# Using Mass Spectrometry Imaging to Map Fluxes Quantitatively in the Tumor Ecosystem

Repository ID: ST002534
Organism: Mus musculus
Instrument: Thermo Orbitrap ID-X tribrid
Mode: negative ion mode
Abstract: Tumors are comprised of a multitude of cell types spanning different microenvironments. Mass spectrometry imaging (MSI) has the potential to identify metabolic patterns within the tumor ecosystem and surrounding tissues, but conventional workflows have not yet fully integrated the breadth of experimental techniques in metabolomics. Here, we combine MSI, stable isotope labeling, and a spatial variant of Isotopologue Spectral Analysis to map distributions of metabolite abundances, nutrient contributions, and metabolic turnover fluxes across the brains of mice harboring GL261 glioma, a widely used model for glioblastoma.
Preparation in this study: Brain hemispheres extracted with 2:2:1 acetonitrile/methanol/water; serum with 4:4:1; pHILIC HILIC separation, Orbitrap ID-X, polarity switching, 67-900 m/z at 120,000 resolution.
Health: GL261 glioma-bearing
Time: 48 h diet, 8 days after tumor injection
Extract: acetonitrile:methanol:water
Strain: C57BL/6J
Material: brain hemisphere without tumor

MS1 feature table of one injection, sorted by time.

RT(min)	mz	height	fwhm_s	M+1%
0.60	95.980	2.3e4	19	-
0.60	96.977	1.5e4	8	-
0.72	841.502	3.1e4	7	-
0.72	104.043	2.8e4	26	-
0.72	380.255	2.6e4	7	-
0.74	85.029	2.2e4	29	-
0.77	239.202	2.3e4	7	-
0.77	217.145	2.1e4	8	-
0.77	895.590	1.8e4	10	-
0.80	789.523	2.8e4	8	-
0.80	351.217	2.3e4	10	-
0.80	229.145	1.9e4	10	-
0.80	826.559	1.8e4	8	-
0.80	742.538	1.5e4	8	-
0.83	203.129	2.8e4	7	-
0.83	159.130	2.7e4	7	-
0.83	191.108	2.4e4	8	-
0.83	239.060	2.0e4	12	-
0.86	423.275	3.1e4	8	-
0.86	277.166	3.1e4	7	-
0.86	818.553	2.8e4	10	-
0.86	279.124	2.7e4	8	-
0.86	215.093	2.7e4	8	-
0.86	689.535	2.4e4	8	-
0.86	401.291	2.0e4	5	-
0.86	571.288	1.7e4	10	-
0.86	791.590	1.6e4	8	-
0.86	215.129	1.5e4	8	-
0.86	74.991	1.5e4	12	-
0.86	78.959	1.5e4	12	-
0.86	165.092	1.4e4	7	-
0.86	197.082	1.4e4	8	-
0.86	164.080	1.1e4	7	-
0.86	77.970	1.0e4	17	-
0.88	463.198	2.7e4	10	-
0.88	846.586	2.6e4	10	-
0.88	172.106	2.6e4	8	-
0.88	283.134	1.7e4	8	-
0.88	597.304	1.6e4	10	-
0.88	213.113	1.5e4	8	-
0.88	167.108	1.4e4	7	-
0.88	197.118	1.2e4	8	-
0.88	528.309	1.2e4	10	-
0.88	235.170	1.1e4	5	-
0.88	522.284	1.1e4	8	-
0.88	199.061	1.1e4	7	-
0.88	589.343	1.1e4	10	-
0.88	182.964	1.1e4	10	-
0.88	369.228	7.8e3	8	-
0.91	313.119	3.0e4	8	25
0.91	127.076	2.8e4	7	-
0.91	165.041	2.4e4	7	-
0.91	196.025	2.4e4	7	-
0.91	203.129	2.1e4	7	-
0.91	163.113	1.8e4	10	-
0.91	115.076	1.7e4	8	-
0.91	155.071	1.6e4	13	-
0.91	241.108	1.5e4	10	-
0.91	193.087	1.5e4	8	-
0.91	443.098	1.4e4	12	-
0.91	223.134	1.3e4	8	-
0.91	205.108	1.2e4	8	-
0.91	125.097	9.5e3	7	-
0.91	212.075	8.7e3	8	-
0.91	249.171	8.3e3	7	-
0.91	167.071	6.5e3	12	-
0.94	112.052	2.9e4	31	-
0.94	207.012	2.9e4	7	-
0.94	126.905	2.8e4	12	-
0.94	101.024	2.3e4	25	-
0.94	199.098	2.3e4	10	-
0.94	129.056	2.0e4	12	-
0.94	83.025	1.9e4	12	-
0.94	203.092	1.4e4	14	-
0.94	68.996	1.2e4	7	-
0.94	92.022	1.1e4	15	-
0.94	211.098	1.0e4	13	-
0.94	123.902	9.4e3	14	-
0.94	154.087	8.6e3	12	-
0.94	78.967	7.4e3	16	-
0.94	457.266	7.3e3	7	-
0.94	174.122	7.1e3	8	-
0.94	514.285	6.8e3	7	-
0.94	267.114	6.1e3	8	-
0.94	219.124	4.3e3	7	-
0.97	93.035	2.9e4	8	-
0.97	604.325	2.7e4	10	28
0.97	172.991	2.1e4	8	-
0.97	481.750	2.1e4	10	-
0.97	628.325	1.9e4	10	39
0.97	462.299	1.8e4	12	28
0.97	481.246	1.5e4	10	-
0.97	143.071	1.3e4	10	-
0.97	435.252	1.1e4	12	-
0.97	210.077	1.0e4	8	-
0.97	464.315	9.5e3	10	-
0.97	201.077	7.6e3	14	-
0.97	98.025	6.7e3	59	-
0.97	501.292	5.8e3	8	-
0.97	857.521	5.4e3	14	-
